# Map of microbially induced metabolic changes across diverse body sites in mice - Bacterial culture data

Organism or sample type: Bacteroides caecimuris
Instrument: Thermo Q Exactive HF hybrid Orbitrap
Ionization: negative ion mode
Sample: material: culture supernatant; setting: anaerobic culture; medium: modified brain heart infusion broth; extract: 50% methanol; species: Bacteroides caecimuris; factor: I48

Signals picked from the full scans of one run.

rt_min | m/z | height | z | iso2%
0.81 | 159.869 | 1.8e4 | - | -
0.81 | 228.797 | 1.3e4 | - | -
0.83 | 101.024 | 9.3e4 | - | -
0.83 | 100.926 | 6.4e4 | - | -
0.83 | 125.035 | 5.3e4 | - | -
0.83 | 106.041 | 2.2e4 | - | -
0.83 | 178.050 | 1.7e4 | - | -
0.84 | 228.123 | 1.3e5 | - | -
0.84 | 131.071 | 5.7e4 | - | -
0.84 | 189.920 | 5.6e4 | - | -
0.84 | 454.983 | 4.6e4 | 1 | -
0.84 | 158.045 | 4.2e4 | - | -
0.84 | 101.941 | 3.6e4 | - | -
0.84 | 187.097 | 2.9e4 | - | -
0.84 | 97.931 | 2.7e4 | - | -
0.84 | 145.931 | 2.4e4 | - | -
0.84 | 146.927 | 2.4e4 | - | -
0.84 | 225.112 | 1.8e4 | - | -
0.84 | 83.930 | 1.5e4 | - | -
0.84 | 101.924 | 1.5e4 | - | -
0.85 | 138.055 | 5.2e4 | - | -
0.85 | 214.107 | 2.5e4 | - | -
0.85 | 198.058 | 2.2e4 | - | -
0.85 | 208.097 | 1.8e4 | - | -
0.85 | 124.040 | 1.7e4 | - | -
0.85 | 173.081 | 1.5e4 | - | -
0.87 | 125.024 | 9.9e4 | - | -
0.87 | 83.025 | 8.2e4 | - | -
0.87 | 113.024 | 8.0e4 | - | -
0.87 | 87.008 | 6.6e4 | - | -
0.87 | 110.024 | 4.1e4 | - | -
0.87 | 71.014 | 3.2e4 | - | -
0.87 | 162.055 | 3.0e4 | - | -
0.88 | 329.232 | 5.1e4 | 1 | -
0.88 | 235.819 | 3.2e4 | - | -
0.88 | 100.952 | 2.5e4 | - | -
0.88 | 245.848 | 1.7e4 | - | -
0.88 | 232.824 | 1.5e4 | - | -
0.88 | 179.055 | 1.3e4 | - | -
0.88 | 269.787 | 1.3e4 | - | -
0.89 | 140.035 | 5.6e4 | - | -
0.89 | 214.086 | 2.2e4 | - | -
0.89 | 110.035 | 1.7e4 | - | -
0.89 | 184.061 | 1.6e4 | - | -
0.90 | 323.097 | 4.8e4 | 1 | -
0.90 | 118.924 | 1.7e4 | - | -
0.90 | 153.030 | 1.6e4 | - | -
0.90 | 289.972 | 1.5e4 | - | -
0.92 | 109.029 | 8.6e4 | - | -
0.92 | 153.019 | 3.2e4 | - | -
0.92 | 187.097 | 2.5e4 | - | -
0.92 | 245.006 | 2.3e4 | - | -
0.92 | 321.885 | 2.2e4 | - | -
0.92 | 305.967 | 2.2e4 | - | -
0.92 | 323.882 | 2.0e4 | - | -
0.92 | 345.079 | 1.8e4 | - | -
0.92 | 235.925 | 1.5e4 | - | -
0.92 | 197.021 | 1.5e4 | - | -
0.92 | 328.957 | 1.5e4 | - | -
0.92 | 261.977 | 1.4e4 | - | -
0.92 | 219.003 | 1.3e4 | - | -
0.93 | 183.933 | 9.2e4 | - | -
0.93 | 100.926 | 5.8e4 | - | -
0.93 | 202.964 | 5.3e4 | - | -
0.93 | 84.009 | 4.1e4 | - | -
0.93 | 171.027 | 3.7e4 | - | -
0.93 | 268.079 | 2.6e4 | - | -
0.93 | 300.017 | 2.6e4 | - | -
0.93 | 157.967 | 2.5e4 | - | -
0.93 | 330.103 | 2.0e4 | - | -
0.93 | 394.196 | 1.4e4 | - | -
0.93 | 157.930 | 1.4e4 | - | -
0.94 | 190.928 | 1.1e5 | 1 | -
0.94 | 146.938 | 7.9e4 | - | -
0.94 | 128.035 | 6.5e4 | 1 | -
0.94 | 133.014 | 5.5e4 | - | -
0.94 | 100.914 | 3.1e4 | - | -
0.94 | 185.962 | 2.1e4 | - | -
0.94 | 309.144 | 2.0e4 | - | -
0.94 | 197.045 | 1.7e4 | - | -
0.94 | 139.944 | 1.4e4 | - | -
0.95 | 200.128 | 8.8e4 | 1 | -
0.95 | 131.034 | 7.4e4 | 1 | -
0.95 | 163.039 | 6.4e4 | 1 | -
0.95 | 128.959 | 4.5e4 | - | -
0.95 | 201.801 | 3.7e4 | - | -
0.95 | 297.732 | 3.1e4 | 1 | 44
0.95 | 318.206 | 2.3e4 | 1 | -
0.95 | 137.024 | 2.0e4 | - | -
0.95 | 172.079 | 1.8e4 | - | -
0.95 | 193.815 | 1.6e4 | - | -
0.97 | 233.048 | 4.5e4 | 1 | -
0.97 | 243.898 | 2.1e4 | - | -
0.97 | 295.735 | 2.0e4 | - | -
0.97 | 255.790 | 1.5e4 | - | -
0.98 | 153.868 | 5.0e4 | - | -
0.98 | 201.957 | 3.7e4 | - | -
0.98 | 135.894 | 3.6e4 | - | -
0.98 | 100.926 | 3.2e4 | - | -
0.98 | 119.034 | 2.4e4 | - | -
0.98 | 253.793 | 2.4e4 | - | -
0.98 | 253.049 | 1.8e4 | - | -
0.98 | 163.897 | 1.7e4 | - | -
0.98 | 155.011 | 1.4e4 | - | -
0.98 | 110.998 | 1.3e4 | - | -
0.99 | 207.050 | 1.2e5 | 1 | -
0.99 | 136.891 | 1.2e5 | - | -
0.99 | 236.816 | 4.7e4 | - | -
0.99 | 155.865 | 2.7e4 | - | -
0.99 | 115.943 | 2.6e4 | - | -
0.99 | 124.040 | 2.0e4 | - | -
0.99 | 144.955 | 1.4e4 | - | -
1.00 | 117.928 | 5.4e4 | - | -
1.00 | 100.952 | 3.0e4 | - | -
1.00 | 100.926 | 2.3e4 | - | -
1.00 | 132.900 | 1.6e4 | - | -
1.00 | 226.829 | 1.3e4 | - | -
1.02 | 115.897 | 2.5e4 | - | -
1.02 | 194.905 | 2.1e4 | - | -
1.02 | 111.041 | 2.0e4 | - | -
1.03 | 203.001 | 4.9e4 | 1 | -
1.03 | 157.011 | 4.6e4 | - | -
1.03 | 157.871 | 1.5e4 | - | -
1.04 | 188.985 | 7.0e4 | 1 | 5
1.04 | 171.831 | 2.4e4 | - | -
1.04 | 143.951 | 2.2e4 | - | -
1.05 | 167.836 | 6.1e4 | - | -
1.05 | 169.833 | 5.7e4 | - | -
1.05 | 61.988 | 4.0e4 | - | -
1.05 | 169.834 | 2.4e4 | - | -
1.05 | 157.871 | 1.9e4 | - | -
1.05 | 189.949 | 1.5e4 | - | -
1.05 | 247.808 | 1.5e4 | - | -
1.07 | 59.013 | 1.9e4 | - | -
1.07 | 172.946 | 1.5e4 | - | -
1.08 | 155.873 | 4.7e4 | - | -
1.08 | 118.004 | 4.2e4 | - | -
1.08 | 359.032 | 1.9e4 | 1 | -
1.09 | 94.004 | 6.6e4 | - | -
1.09 | 171.830 | 1.6e4 | - | -
1.10 | 179.055 | 9.3e4 | 1 | -
1.10 | 115.040 | 2.8e4 | - | -
1.10 | 112.017 | 2.6e4 | - | -
1.10 | 215.972 | 2.1e4 | - | -
1.10 | 93.009 | 1.3e4 | - | -
1.12 | 142.087 | 3.9e4 | 1 | -
1.12 | 100.926 | 2.1e4 | - | -
1.12 | 97.029 | 1.4e4 | - | -
1.13 | 100.952 | 2.6e4 | 1 | -
1.13 | 73.029 | 1.9e4 | - | -
1.13 | 100.926 | 1.7e4 | - | -
1.13 | 110.998 | 1.6e4 | - | -
1.13 | 133.050 | 1.5e4 | - | -
1.14 | 90.009 | 6.0e4 | - | -
1.14 | 428.184 | 3.1e4 | 1 | -
1.14 | 186.113 | 2.6e4 | 1 | -
1.14 | 151.947 | 2.2e4 | - | -
1.14 | 87.045 | 1.7e4 | - | -
1.17 | 102.985 | 5.0e4 | - | -
1.17 | 137.024 | 1.8e4 | - | -
1.19 | 257.077 | 2.1e4 | - | -
1.21 | 131.034 | 6.3e4 | 1 | -
1.21 | 303.082 | 1.4e4 | - | -
1.23 | 100.926 | 2.7e4 | - | -
1.24 | 95.025 | 1.7e4 | - | -
1.26 | 161.045 | 7.7e4 | - | -
1.26 | 313.835 | 3.8e4 | - | -
1.26 | 262.143 | 2.3e4 | 1 | -
1.27 | 207.050 | 6.6e4 | - | -
1.27 | 328.808 | 3.8e4 | - | -
1.28 | 146.927 | 1.7e4 | - | -
1.28 | 202.907 | 1.5e4 | - | -
1.29 | 111.008 | 1.8e4 | - | -
1.29 | 144.996 | 1.7e4 | - | -
1.29 | 253.793 | 1.4e4 | - | -
1.31 | 212.038 | 1.8e4 | - | -
1.31 | 111.045 | 1.3e4 | - | -
1.34 | 186.022 | 6.3e4 | 1 | 5
1.34 | 142.033 | 6.2e4 | 1 | 4
1.37 | 310.840 | 1.8e4 | - | -
1.38 | 212.936 | 1.7e4 | - | -
1.38 | 146.927 | 1.7e4 | - | -
1.40 | 139.944 | 1.5e4 | - | -
1.42 | 84.009 | 4.3e4 | - | -
1.42 | 195.811 | 1.3e4 | - | -
1.45 | 183.933 | 8.4e4 | - | -
1.46 | 247.962 | 1.8e4 | - | -
1.46 | 100.925 | 1.7e4 | - | -
1.47 | 100.952 | 1.0e5 | - | -
1.47 | 326.098 | 5.5e4 | - | -
1.47 | 185.962 | 2.0e4 | - | -
1.47 | 400.134 | 1.9e4 | - | -
1.47 | 245.982 | 1.6e4 | - | -
1.47 | 215.001 | 1.4e4 | - | -
1.48 | 281.123 | 1.2e5 | 1 | -
1.48 | 277.058 | 1.1e5 | 1 | 30
1.48 | 100.952 | 1.1e5 | - | -
1.48 | 100.914 | 1.0e5 | - | -
1.48 | 140.017 | 9.5e4 | - | -
1.48 | 218.084 | 8.8e4 | 1 | -
1.48 | 172.061 | 8.4e4 | 1 | 94
1.48 | 285.054 | 6.7e4 | 1 | -
1.48 | 142.087 | 4.6e4 | - | -
1.48 | 241.028 | 4.2e4 | - | -
1.48 | 125.060 | 3.5e4 | - | -
1.48 | 128.071 | 3.0e4 | - | -
1.48 | 389.155 | 2.0e4 | - | -
1.48 | 224.092 | 1.9e4 | - | -
1.48 | 195.040 | 1.9e4 | - | -
1.48 | 100.940 | 1.7e4 | - | -
1.48 | 331.113 | 1.7e4 | - | -
1.48 | 174.962 | 1.7e4 | - | -
1.48 | 197.021 | 1.3e4 | - | -
1.49 | 142.032 | 9.0e4 | - | -
1.49 | 200.092 | 5.8e4 | 1 | -
1.49 | 215.053 | 2.4e4 | - | -
1.49 | 198.076 | 2.2e4 | - | -
1.49 | 271.094 | 1.9e4 | - | -
1.49 | 175.097 | 1.8e4 | - | -
1.49 | 230.102 | 1.6e4 | - | -
1.49 | 86.061 | 1.5e4 | - | -
1.50 | 141.019 | 7.4e4 | - | -
1.50 | 129.055 | 4.9e4 | - | -
1.50 | 271.165 | 4.1e4 | - | -
1.50 | 186.022 | 3.0e4 | - | -
1.50 | 409.309 | 1.8e4 | - | -
1.50 | 209.066 | 1.7e4 | - | -
1.50 | 253.118 | 1.4e4 | - | -
1.50 | 203.055 | 1.3e4 | - | -
1.51 | 241.107 | 1.1e5 | 1 | -
1.51 | 191.965 | 1.0e5 | - | -
1.51 | 100.914 | 7.4e4 | - | -
1.51 | 107.050 | 5.8e4 | - | -
1.51 | 189.040 | 4.9e4 | - | -
1.51 | 188.970 | 4.5e4 | - | -
1.51 | 128.959 | 4.2e4 | - | -
1.51 | 180.923 | 3.6e4 | - | -
1.51 | 249.001 | 3.2e4 | 1 | -
1.51 | 100.905 | 2.9e4 | - | -
1.51 | 166.032 | 1.9e4 | - | -
1.51 | 210.022 | 1.8e4 | - | -
1.51 | 428.184 | 1.8e4 | - | -
1.51 | 173.081 | 1.6e4 | - | -
1.51 | 182.081 | 1.6e4 | - | -
1.51 | 156.102 | 1.3e4 | - | -
1.52 | 100.952 | 1.1e5 | - | -
1.52 | 130.050 | 9.9e4 | - | -
1.52 | 87.008 | 8.4e4 | - | -
1.52 | 98.906 | 7.7e4 | - | -
1.52 | 151.039 | 7.0e4 | 1 | -
1.52 | 161.045 | 5.8e4 | - | -
1.52 | 144.955 | 3.4e4 | - | -
1.52 | 194.905 | 2.6e4 | - | -
1.52 | 159.029 | 2.5e4 | - | -
1.52 | 396.248 | 2.5e4 | 1 | -
1.52 | 253.049 | 2.4e4 | - | -
1.52 | 163.060 | 2.2e4 | - | -
1.52 | 100.926 | 2.0e4 | - | -
1.52 | 98.949 | 2.0e4 | - | -
1.52 | 227.103 | 2.0e4 | - | -
1.52 | 157.870 | 2.0e4 | - | -
1.52 | 100.925 | 2.0e4 | - | -
1.52 | 317.059 | 1.9e4 | - | -
1.52 | 178.050 | 1.6e4 | - | -
1.52 | 161.081 | 1.6e4 | - | -
1.52 | 192.066 | 1.5e4 | - | -
1.52 | 112.040 | 1.4e4 | - | -
1.53 | 344.141 | 1.1e5 | 1 | -
1.53 | 187.097 | 3.1e4 | - | -
1.53 | 142.050 | 2.4e4 | - | -
1.53 | 110.933 | 2.3e4 | - | -
1.53 | 110.035 | 2.0e4 | - | -
1.53 | 299.196 | 2.0e4 | - | -
1.53 | 272.092 | 1.7e4 | - | -
1.53 | 438.222 | 1.6e4 | - | -
1.53 | 213.087 | 1.4e4 | - | -
1.55 | 259.107 | 6.2e4 | - | -
1.55 | 145.050 | 5.0e4 | - | -
1.55 | 172.954 | 4.1e4 | - | -
1.55 | 197.045 | 4.0e4 | - | -
1.55 | 115.897 | 3.6e4 | - | -
1.55 | 115.944 | 3.3e4 | - | -
1.55 | 228.033 | 2.9e4 | - | -
1.55 | 382.149 | 2.9e4 | - | -
1.55 | 123.008 | 2.4e4 | - | -
1.55 | 244.027 | 1.5e4 | - | -
1.55 | 249.996 | 1.4e4 | - | -
1.55 | 138.859 | 1.4e4 | - | -
1.55 | 219.032 | 1.3e4 | - | -
1.56 | 221.044 | 6.8e4 | 1 | -
1.56 | 102.019 | 5.5e4 | - | -
1.56 | 108.935 | 5.1e4 | - | -
1.56 | 120.996 | 4.6e4 | - | -
1.56 | 143.034 | 2.5e4 | - | -
1.56 | 100.941 | 2.0e4 | - | -
1.56 | 187.006 | 1.9e4 | - | -
1.56 | 149.045 | 1.8e4 | - | -
1.56 | 176.038 | 1.7e4 | - | -
1.56 | 311.167 | 1.7e4 | - | -
1.56 | 89.008 | 1.6e4 | - | -
1.56 | 219.086 | 1.6e4 | - | -
1.56 | 194.085 | 1.5e4 | - | -
1.56 | 325.183 | 1.5e4 | - | -
1.56 | 293.174 | 1.5e4 | - | -
1.57 | 128.035 | 1.2e5 | - | -
1.57 | 306.093 | 9.6e4 | 1 | -
1.57 | 131.071 | 8.9e4 | - | -
1.57 | 202.928 | 6.3e4 | - | -
1.57 | 248.998 | 5.6e4 | - | -
1.57 | 156.996 | 5.2e4 | - | -
1.57 | 137.035 | 4.5e4 | - | -
1.57 | 113.006 | 3.9e4 | - | -
1.57 | 157.871 | 3.4e4 | - | -
1.57 | 123.012 | 2.1e4 | - | -
1.57 | 173.045 | 2.1e4 | - | -
1.57 | 159.065 | 2.0e4 | - | -
1.57 | 183.077 | 2.0e4 | - | -
1.57 | 119.036 | 1.8e4 | - | -
1.57 | 100.904 | 1.7e4 | - | -
1.57 | 117.055 | 1.6e4 | - | -
1.57 | 119.034 | 1.5e4 | - | -
1.57 | 278.138 | 1.5e4 | - | -
1.57 | 142.943 | 1.3e4 | - | -
1.57 | 105.019 | 1.3e4 | - | -
1.57 | 137.045 | 1.3e4 | - | -
1.57 | 388.222 | 1.3e4 | - | -
1.58 | 333.109 | 1.2e5 | 1 | 30
1.58 | 204.040 | 6.8e4 | - | -
1.58 | 196.097 | 6.5e4 | - | -
1.58 | 113.024 | 4.8e4 | - | -
1.58 | 305.113 | 3.3e4 | - | -
1.58 | 339.154 | 3.2e4 | - | -
1.58 | 216.087 | 2.9e4 | - | -
1.58 | 382.233 | 2.8e4 | - | -
1.58 | 101.024 | 2.8e4 | - | -
1.58 | 273.090 | 2.2e4 | - | -
1.58 | 346.915 | 2.1e4 | - | -
1.58 | 281.113 | 1.6e4 | - | -
1.58 | 209.092 | 1.4e4 | - | -
1.58 | 137.917 | 1.3e4 | - | -
1.59 | 257.113 | 9.8e4 | 1 | -
1.59 | 100.914 | 9.6e4 | - | -
1.59 | 255.170 | 5.4e4 | - | -
1.59 | 116.035 | 5.4e4 | - | -
1.59 | 212.092 | 3.0e4 | - | -
1.59 | 246.004 | 2.8e4 | - | -
1.59 | 298.061 | 1.5e4 | - | -
1.60 | 257.149 | 1.2e5 | 1 | -
1.60 | 190.086 | 9.2e4 | 1 | -
1.60 | 73.029 | 7.0e4 | - | -
1.60 | 296.064 | 4.5e4 | - | -
1.60 | 285.181 | 2.7e4 | - | -
1.60 | 125.024 | 1.6e4 | - | -
1.60 | 193.034 | 1.3e4 | - | -
1.61 | 100.915 | 9.2e4 | - | -
1.61 | 87.045 | 4.3e4 | - | -
1.62 | 130.087 | 9.3e4 | - | -
1.62 | 144.890 | 3.2e4 | - | -
1.62 | 96.960 | 2.6e4 | - | -
1.62 | 320.043 | 1.8e4 | - | -
1.62 | 354.238 | 1.7e4 | - | -
1.62 | 245.095 | 1.6e4 | - | -
1.62 | 201.022 | 1.4e4 | - | -
1.62 | 100.942 | 1.3e4 | - | -
1.63 | 273.072 | 1.2e5 | 1 | -
1.63 | 204.069 | 1.0e5 | 1 | -
1.63 | 117.042 | 8.5e4 | - | -
1.63 | 155.873 | 7.7e4 | - | -
1.63 | 116.995 | 7.5e4 | - | -
1.63 | 227.066 | 6.6e4 | 1 | -
1.63 | 170.990 | 6.4e4 | - | -
1.63 | 468.131 | 6.4e4 | 1 | -
1.63 | 237.978 | 6.3e4 | - | -
1.63 | 127.001 | 5.1e4 | - | -
1.63 | 398.064 | 4.4e4 | - | -
1.63 | 267.889 | 3.9e4 | - | -
1.63 | 168.066 | 3.2e4 | - | -
1.63 | 170.988 | 3.1e4 | - | -
1.63 | 129.020 | 2.9e4 | - | -
1.63 | 229.082 | 2.5e4 | - | -
1.63 | 177.022 | 2.3e4 | - | -
1.63 | 431.086 | 2.0e4 | - | -
1.63 | 100.925 | 2.0e4 | - | -
1.63 | 332.043 | 1.7e4 | - | -
1.63 | 230.081 | 1.7e4 | - | -
1.63 | 177.040 | 1.6e4 | - | -
1.63 | 253.952 | 1.5e4 | - | -
1.63 | 290.895 | 1.4e4 | - | -
1.63 | 124.954 | 1.3e4 | - | -
1.64 | 155.034 | 7.6e4 | - | -
1.64 | 57.975 | 4.9e4 | - | -
1.64 | 220.097 | 3.9e4 | - | -
1.64 | 269.916 | 2.9e4 | - | -
1.64 | 210.076 | 2.5e4 | - | -
1.64 | 215.996 | 2.4e4 | - | -
1.64 | 126.998 | 2.1e4 | - | -
1.64 | 97.029 | 1.3e4 | - | -
1.65 | 136.861 | 3.4e4 | - | -
1.65 | 157.872 | 2.8e4 | - | -
1.65 | 115.897 | 2.2e4 | - | -
